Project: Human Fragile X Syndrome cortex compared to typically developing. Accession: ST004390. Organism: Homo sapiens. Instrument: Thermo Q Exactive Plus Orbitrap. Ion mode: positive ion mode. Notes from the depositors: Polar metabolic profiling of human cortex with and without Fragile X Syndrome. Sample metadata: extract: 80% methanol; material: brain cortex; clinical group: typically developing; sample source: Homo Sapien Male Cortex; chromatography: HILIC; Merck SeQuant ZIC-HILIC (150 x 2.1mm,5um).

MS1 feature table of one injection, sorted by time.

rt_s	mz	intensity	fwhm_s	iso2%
92	786.600	7.6e4	13	-
92	954.513	7.5e4	7	-
92	336.326	6.6e4	13	-
92	872.645	6.0e4	13	-
92	941.000	5.8e4	6	-
92	981.339	5.7e4	10	-
92	344.262	5.6e4	15	-
92	81.289	5.6e4	13	-
92	483.274	5.0e4	13	-
92	728.559	4.7e4	9	-
92	536.165	4.4e4	17	-
92	391.284	3.2e4	32	-
93	838.466	1.3e5	9	-
93	73.025	1.2e5	7	-
93	852.482	1.0e5	16	-
93	778.955	6.4e4	10	-
93	334.113	5.5e4	9	-
93	810.601	5.3e4	10	-
93	298.310	4.9e4	10	-
93	752.558	4.8e4	10	-
93	401.341	4.2e4	9	-
95	466.329	1.5e5	28	-
95	759.636	1.3e5	32	-
95	511.303	1.0e5	17	-
95	337.273	8.5e4	17	-
95	393.286	8.1e4	19	-
95	376.259	6.4e4	15	-
95	632.401	5.5e4	10	-
96	73.026	3.3e5	7	-
96	454.155	2.9e5	13	-
96	594.582	2.0e5	19	-
96	566.551	1.9e5	22	-
96	756.634	1.7e5	19	-
96	738.623	1.2e5	19	-
96	151.039	7.8e4	22	-
96	493.293	7.6e4	16	-
96	73.137	7.5e4	7	-
96	467.277	5.9e4	17	-
96	196.060	5.8e4	13	-
96	360.257	5.1e4	12	-
